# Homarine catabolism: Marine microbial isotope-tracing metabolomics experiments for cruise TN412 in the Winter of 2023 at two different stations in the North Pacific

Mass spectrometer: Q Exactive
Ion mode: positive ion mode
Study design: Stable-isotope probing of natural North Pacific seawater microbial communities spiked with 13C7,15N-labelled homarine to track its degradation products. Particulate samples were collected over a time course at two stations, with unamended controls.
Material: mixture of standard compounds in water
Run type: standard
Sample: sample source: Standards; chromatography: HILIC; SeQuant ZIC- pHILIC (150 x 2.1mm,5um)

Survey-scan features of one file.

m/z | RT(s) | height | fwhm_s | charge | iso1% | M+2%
145.097 | 960 | 2.6e4 | 18 | - | - | -
158.093 | 960 | 2.5e4 | 4 | - | - | -
84.056 | 961 | 1.4e5 | 170 | - | - | -
62.982 | 961 | 1.1e5 | 6 | - | - | -
96.958 | 961 | 9.2e4 | 174 | - | - | -
89.072 | 961 | 7.2e4 | 15 | - | - | -
136.087 | 961 | 5.8e4 | 38 | - | - | -
155.093 | 961 | 4.6e4 | 17 | - | - | -
202.922 | 961 | 4.2e4 | 20 | - | - | -
146.092 | 961 | 3.3e4 | 10 | - | - | -
288.924 | 961 | 2.8e4 | 18 | - | - | -
102.128 | 961 | 2.8e4 | 14 | - | - | -
143.082 | 961 | 2.8e4 | 26 | - | - | -
100.087 | 961 | 2.7e4 | 12 | - | - | -
138.103 | 961 | 2.6e4 | 15 | - | - | -
188.942 | 961 | 2.6e4 | 24 | - | - | -
135.067 | 962 | 3.6e4 | 33 | - | - | -
122.970 | 962 | 3.4e4 | 32 | - | - | -
139.087 | 962 | 2.7e4 | 9 | - | - | -
99.092 | 962 | 2.5e4 | 35 | - | - | -
105.045 | 963 | 2.5e4 | 57 | - | - | -
144.982 | 964 | 1.1e5 | 329 | - | - | -
124.004 | 964 | 6.0e4 | 78 | - | - | -
261.946 | 964 | 3.9e4 | 73 | - | - | -
245.969 | 964 | 2.7e4 | 89 | - | - | -
226.180 | 964 | 2.6e4 | 85 | - | - | -
95.050 | 965 | 1.2e5 | 6 | - | - | -
221.987 | 965 | 2.9e4 | 52 | - | - | -
94.546 | 967 | 9.8e4 | 14 | - | - | -
64.017 | 967 | 8.7e4 | 44 | - | - | -
163.033 | 967 | 5.4e4 | 103 | - | - | -
222.953 | 967 | 4.4e4 | 127 | - | - | -
260.912 | 967 | 3.5e4 | 24 | - | - | -
164.093 | 967 | 2.6e4 | 22 | - | - | -
112.051 | 968 | 3.7e4 | 7 | - | - | -
60.058 | 969 | 4.4e4 | 8 | - | - | -
134.071 | 969 | 3.1e4 | 19 | - | - | -
284.927 | 969 | 3.6e4 | 24 | - | - | -
127.050 | 969 | 2.8e4 | 26 | - | - | -
303.959 | 970 | 4.1e4 | 66 | - | - | -
240.986 | 972 | 2.7e4 | 49 | - | - | -
167.068 | 973 | 4.6e4 | 71 | - | - | -
140.107 | 974 | 2.6e4 | 9 | - | - | -
112.051 | 975 | 4.0e4 | 12 | - | - | -
94.546 | 976 | 9.2e4 | 22 | - | - | -
236.953 | 976 | 6.2e4 | 81 | - | - | -
237.987 | 977 | 1.7e5 | 455 | - | - | -
95.050 | 977 | 1.2e5 | 11 | - | - | -
123.007 | 977 | 5.9e4 | 147 | - | - | -
60.058 | 977 | 4.5e4 | 12 | - | - | -
137.984 | 978 | 7.4e4 | 7 | - | - | -
74.061 | 979 | 2.4e5 | 318 | - | - | -
237.954 | 979 | 2.7e4 | 51 | - | - | -
345.916 | 979 | 2.5e4 | 21 | - | - | -
139.123 | 980 | 2.6e4 | 69 | - | - | -
199.042 | 981 | 1.8e5 | 212 | - | - | -
95.050 | 981 | 9.9e4 | 5 | - | - | -
239.985 | 981 | 7.9e4 | 195 | - | - | -
253.965 | 981 | 7.5e4 | 86 | - | - | -
233.981 | 981 | 5.2e4 | 44 | - | - | -
119.082 | 983 | 3.5e4 | 6 | - | - | -
122.547 | 983 | 3.4e4 | 65 | - | - | -
141.005 | 984 | 2.8e4 | 7 | - | - | -
137.984 | 986 | 6.6e4 | 28 | - | - | -
92.037 | 987 | 2.7e5 | 39 | - | - | -
216.096 | 988 | 3.7e4 | 20 | - | - | -
255.962 | 988 | 2.5e4 | 41 | - | - | -
141.005 | 990 | 3.2e4 | 11 | - | - | -
201.039 | 991 | 5.3e4 | 108 | - | - | -
112.051 | 991 | 4.4e4 | 32 | - | - | -
94.546 | 992 | 1.0e5 | 15 | - | - | -
130.159 | 992 | 3.0e4 | 32 | - | - | -
247.961 | 992 | 2.6e4 | 82 | - | - | -
80.050 | 993 | 6.9e4 | 76 | - | - | -
124.051 | 993 | 3.8e4 | 64 | - | - | -
114.559 | 994 | 3.3e4 | 68 | - | - | -
118.123 | 994 | 3.0e4 | 27 | - | - | -
85.040 | 994 | 2.6e4 | 42 | - | - | -
95.050 | 994 | 1.3e5 | 13 | - | - | -
238.988 | 995 | 8.2e4 | 209 | - | - | -
282.030 | 995 | 4.0e4 | 66 | - | - | -
183.029 | 996 | 2.2e5 | 545 | - | - | -
199.006 | 997 | 5.3e4 | 82 | - | - | -
141.005 | 998 | 2.7e4 | 6 | - | - | -
95.050 | 999 | 1.3e5 | 4 | - | - | -
143.055 | 1002 | 3.4e4 | 48 | - | - | -
128.071 | 1003 | 8.3e4 | 24 | - | - | -
60.058 | 1003 | 4.4e4 | 23 | - | - | -
267.977 | 1003 | 3.8e4 | 99 | - | - | -
138.027 | 1003 | 3.4e4 | 63 | - | - | -
184.029 | 1003 | 3.4e4 | 45 | - | - | -
334.090 | 1003 | 2.7e4 | 5 | - | - | -
145.097 | 1004 | 5.3e4 | 23 | - | - | -
115.087 | 1005 | 8.0e4 | 20 | - | - | -
226.104 | 1005 | 5.9e4 | 22 | - | - | -
196.093 | 1005 | 5.3e4 | 17 | - | - | -
207.098 | 1005 | 4.4e4 | 26 | - | - | -
165.064 | 1005 | 3.4e4 | 101 | - | - | -
163.108 | 1006 | 3.1e5 | 26 | - | - | -
116.071 | 1006 | 2.7e5 | 24 | - | - | -
95.050 | 1006 | 1.2e5 | 8 | - | - | -
101.028 | 1006 | 2.9e4 | 14 | - | - | -
225.984 | 1006 | 2.8e4 | 54 | - | - | -
99.067 | 1006 | 2.7e4 | 33 | - | - | -
60.045 | 1006 | 1.6e5 | 93 | - | - | -
136.022 | 1006 | 8.9e4 | 387 | - | - | -
94.547 | 1006 | 5.9e4 | 15 | - | - | -
165.071 | 1007 | 1.3e5 | 115 | - | - | -
102.034 | 1007 | 1.0e5 | 147 | - | - | -
70.066 | 1008 | 1.0e5 | 34 | - | - | -
195.059 | 1008 | 2.8e4 | 19 | - | - | -
232.984 | 1009 | 4.2e4 | 47 | - | - | -
94.546 | 1011 | 9.4e4 | 17 | - | - | -
85.077 | 1012 | 1.6e5 | 4 | - | - | -
103.087 | 1012 | 9.5e4 | 4 | - | - | -
137.984 | 1013 | 6.1e4 | 18 | - | - | -
95.050 | 1015 | 1.6e5 | 7 | - | - | -
102.022 | 1016 | 1.8e5 | 42 | - | - | -
112.051 | 1017 | 3.0e4 | 8 | - | - | -
241.004 | 1017 | 2.8e4 | 24 | - | - | -
177.055 | 1019 | 4.9e4 | 42 | - | - | -
132.966 | 1020 | 6.3e4 | 9 | - | - | -
94.547 | 1020 | 5.3e4 | 8 | - | - | -
124.004 | 1020 | 3.6e4 | 7 | - | - | -
95.050 | 1021 | 1.9e5 | 10 | 1 | 8 | -
112.051 | 1026 | 3.4e4 | 6 | - | - | -
60.058 | 1027 | 5.3e4 | 30 | - | - | -
102.092 | 1028 | 1.3e5 | 207 | - | - | -
523.896 | 1029 | 2.6e4 | 10 | - | - | -
77.039 | 1030 | 4.6e4 | 20 | - | - | -
101.028 | 1033 | 2.6e4 | 11 | - | - | -
95.050 | 1034 | 1.8e5 | 5 | - | - | -
83.039 | 1034 | 3.3e4 | 27 | - | - | -
437.997 | 1034 | 2.7e4 | 7 | - | - | -
135.085 | 1037 | 9.3e4 | 14 | - | - | -
269.163 | 1037 | 9.5e4 | 13 | - | - | -
284.295 | 1037 | 5.4e4 | 79 | - | - | -
208.967 | 1037 | 2.7e4 | 43 | - | - | -
143.107 | 1037 | 2.5e4 | 69 | - | - | -
112.051 | 1038 | 3.3e4 | 15 | - | - | -
336.326 | 1038 | 2.7e4 | 14 | - | - | -
94.546 | 1039 | 8.3e4 | 16 | - | - | -
95.050 | 1040 | 1.9e5 | 7 | - | - | -
77.039 | 1041 | 5.6e4 | 19 | - | - | -
62.982 | 1041 | 2.8e4 | 47 | - | - | -
82.538 | 1042 | 2.7e5 | 34 | - | - | -
206.934 | 1042 | 2.7e4 | 129 | - | - | -
94.546 | 1045 | 7.9e4 | 12 | - | - | -
92.037 | 1046 | 2.7e5 | 101 | - | - | -
95.050 | 1046 | 1.8e5 | 6 | - | - | -
112.051 | 1046 | 3.6e4 | 6 | - | - | -
392.288 | 1046 | 3.1e4 | 55 | - | - | -
152.047 | 1048 | 4.5e4 | 89 | - | - | -
82.538 | 1049 | 2.9e5 | 7 | - | - | -
95.050 | 1051 | 2.0e5 | 8 | - | - | -
90.526 | 1053 | 6.2e4 | 25 | - | - | -
83.536 | 1054 | 6.6e4 | 32 | - | - | -
77.039 | 1054 | 5.4e4 | 7 | - | - | -
94.546 | 1055 | 9.2e4 | 18 | - | - | -
60.058 | 1055 | 4.4e4 | 11 | - | - | -
95.050 | 1058 | 1.6e5 | 5 | - | - | -
88.051 | 1060 | 4.0e4 | 21 | - | - | -
396.970 | 1060 | 2.8e4 | 71 | - | - | -
99.532 | 1063 | 6.1e4 | 30 | - | - | -
82.538 | 1064 | 2.9e5 | 10 | - | - | -
139.988 | 1064 | 2.6e4 | 48 | - | - | -
95.050 | 1066 | 1.9e5 | 5 | - | - | -
94.546 | 1066 | 8.2e4 | 6 | - | - | -
368.098 | 1066 | 4.3e4 | 35 | - | - | -
124.004 | 1067 | 4.9e4 | 129 | - | - | -
102.067 | 1068 | 2.6e4 | 39 | - | - | -
94.546 | 1069 | 9.2e4 | 25 | - | - | -
96.045 | 1070 | 4.3e4 | 20 | - | - | -
124.087 | 1071 | 1.3e5 | 31 | - | - | -
112.062 | 1071 | 9.8e4 | 14 | - | - | -
69.045 | 1071 | 3.4e4 | 28 | - | - | -
62.061 | 1072 | 2.5e5 | 17 | - | - | -
70.066 | 1072 | 6.2e4 | 56 | - | - | -
159.022 | 1072 | 3.1e4 | 11 | - | - | -
400.244 | 1072 | 2.9e4 | 93 | - | - | -
85.051 | 1072 | 2.6e4 | 29 | - | - | -
91.030 | 1072 | 2.5e4 | 89 | - | - | -
164.136 | 1073 | 2.9e4 | 42 | - | - | -
139.123 | 1073 | 2.5e4 | 32 | - | - | -
60.058 | 1075 | 4.8e4 | 11 | - | - | -
142.004 | 1077 | 2.5e4 | 6 | - | - | -
102.022 | 1078 | 2.0e5 | 56 | - | - | -
60.058 | 1078 | 5.4e4 | 8 | - | - | -
77.039 | 1079 | 6.6e4 | 27 | - | - | -
95.050 | 1080 | 2.2e5 | 13 | - | - | -
112.051 | 1080 | 4.1e4 | 14 | - | - | -
102.092 | 1082 | 1.3e5 | 442 | - | - | -
94.547 | 1083 | 5.9e4 | 19 | - | - | -
222.113 | 1083 | 3.1e4 | 13 | - | - | -
141.091 | 1083 | 2.5e4 | 42 | - | - | -
98.072 | 1086 | 1.9e5 | 5 | - | - | -
126.041 | 1086 | 7.6e4 | 475 | - | - | -
124.051 | 1086 | 3.9e4 | 43 | - | - | -
130.933 | 1088 | 6.3e4 | 89 | - | - | -
90.526 | 1088 | 5.6e4 | 22 | - | - | -
